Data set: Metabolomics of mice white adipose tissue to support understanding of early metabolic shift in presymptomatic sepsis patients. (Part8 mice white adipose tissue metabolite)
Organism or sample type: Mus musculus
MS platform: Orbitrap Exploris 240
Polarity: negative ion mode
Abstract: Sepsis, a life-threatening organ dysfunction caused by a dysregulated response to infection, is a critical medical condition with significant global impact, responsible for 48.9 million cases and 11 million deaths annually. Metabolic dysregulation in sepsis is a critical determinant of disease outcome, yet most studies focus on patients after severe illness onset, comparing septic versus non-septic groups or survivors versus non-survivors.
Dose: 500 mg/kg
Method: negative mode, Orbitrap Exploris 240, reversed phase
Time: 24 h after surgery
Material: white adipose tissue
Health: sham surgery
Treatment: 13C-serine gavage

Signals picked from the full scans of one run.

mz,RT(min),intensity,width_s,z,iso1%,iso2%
275.824,1.18,6.5e4,5,-,-,-
159.855,1.19,1.2e5,6,-,-,-
181.838,1.19,1.2e5,4,-,-,-
127.051,1.19,1.0e5,3,-,-,-
129.867,1.20,1.8e5,4,-,-,-
219.862,1.20,1.7e5,3,-,-,-
222.830,1.20,1.6e5,3,-,-,-
224.827,1.20,1.4e5,3,-,-,-
143.884,1.20,7.6e4,3,-,-,-
256.822,1.20,5.5e4,5,-,-,-
131.083,1.21,1.6e5,3,-,-,-
141.868,1.21,1.6e5,4,-,-,-
242.916,1.21,1.3e5,3,-,-,-
143.865,1.21,7.5e4,9,-,-,-
258.819,1.21,6.4e4,5,-,-,-
253.827,1.21,6.3e4,4,-,-,-
226.824,1.21,4.9e4,3,-,-,-
185.875,1.22,1.9e5,3,-,-,-
270.911,1.22,1.8e5,2,-,-,-
221.852,1.22,1.5e5,3,-,-,-
128.035,1.22,1.4e5,3,-,-,-
272.908,1.22,1.3e5,2,-,-,-
263.852,1.22,1.2e5,2,-,-,-
245.043,1.22,1.1e5,3,-,-,-
232.932,1.22,1.0e5,3,-,-,-
124.991,1.22,1.0e5,5,-,-,-
306.887,1.22,1.0e5,3,-,-,-
191.855,1.22,6.3e4,7,-,-,-
102.056,1.22,5.7e4,3,-,-,-
184.879,1.22,5.1e4,5,-,-,-
220.855,1.22,4.6e4,4,-,-,-
229.937,1.22,3.5e4,3,-,-,-
223.849,1.23,1.7e5,3,-,-,-
235.942,1.23,1.7e5,3,-,-,-
301.926,1.23,1.3e5,4,-,-,-
245.971,1.23,8.6e4,3,-,-,-
119.035,1.23,7.9e4,3,-,-,-
161.045,1.23,7.8e4,5,-,-,-
337.903,1.23,7.5e4,4,-,-,-
101.024,1.23,6.5e4,4,-,-,-
71.014,1.23,6.3e4,3,-,-,-
225.846,1.23,6.1e4,3,-,-,-
260.772,1.24,1.3e5,3,-,-,-
344.713,1.24,1.3e5,3,-,-,-
262.769,1.24,1.2e5,3,-,-,-
431.833,1.24,1.0e5,3,-,-,-
250.782,1.24,1.0e5,3,-,-,-
279.797,1.24,9.8e4,2,-,-,-
306.969,1.24,9.2e4,2,-,-,-
395.857,1.24,8.0e4,2,-,-,-
496.755,1.24,6.5e4,2,-,-,-
135.030,1.24,4.7e4,3,-,-,-
181.072,1.24,4.4e4,3,-,-,-
160.851,1.24,3.7e4,5,-,-,-
100.953,1.24,3.4e4,14,-,-,-
264.767,1.26,6.2e4,3,-,-,-
277.923,1.26,3.8e4,3,-,-,-
162.847,1.26,3.8e4,5,-,-,-
185.845,1.27,1.4e5,8,-,-,-
225.099,1.27,7.9e4,3,-,-,-
139.985,1.27,7.4e4,3,-,-,-
313.950,1.27,4.6e4,5,-,-,-
162.830,1.27,4.4e4,5,-,-,-
277.973,1.27,3.2e4,5,-,-,-
267.944,1.28,1.8e5,6,-,-,-
194.103,1.28,1.5e5,3,-,-,-
262.807,1.28,7.6e4,3,-,-,-
317.937,1.28,5.0e4,3,-,-,-
174.829,1.28,4.7e4,19,-,-,-
119.908,1.28,4.1e4,4,-,-,-
319.933,1.28,4.0e4,2,-,-,-
123.878,1.29,1.5e5,7,-,-,-
238.858,1.29,1.2e5,5,-,-,-
308.099,1.29,1.1e5,3,-,-,-
240.855,1.29,7.9e4,3,-,-,-
130.875,1.29,5.3e4,4,-,-,-
297.775,1.29,5.0e4,7,-,-,-
333.932,1.29,3.5e4,5,-,-,-
203.844,1.30,1.8e5,6,-,-,-
189.870,1.30,1.7e5,7,-,-,-
211.831,1.30,1.3e5,6,-,-,-
208.837,1.30,7.9e4,5,-,-,-
174.088,1.30,7.0e4,3,-,-,-
299.773,1.30,3.9e4,7,-,-,-
239.115,1.31,1.2e5,3,-,-,-
275.824,1.31,6.1e4,4,-,-,-
159.860,1.31,4.1e4,6,-,-,-
173.876,1.31,3.9e4,10,-,-,-
145.881,1.32,6.1e4,7,-,-,-
191.867,1.32,3.6e4,9,-,-,-
237.934,1.33,1.8e5,3,-,-,-
277.904,1.33,6.6e4,4,-,-,-
267.848,1.33,6.2e4,7,-,-,-
223.839,1.33,6.2e4,5,-,-,-
313.881,1.33,6.0e4,4,-,-,-
213.889,1.33,5.8e4,4,-,-,-
171.879,1.33,5.6e4,7,-,-,-
238.875,1.33,5.1e4,4,-,-,-
239.931,1.33,4.7e4,3,-,-,-
271.915,1.33,4.6e4,4,-,-,-
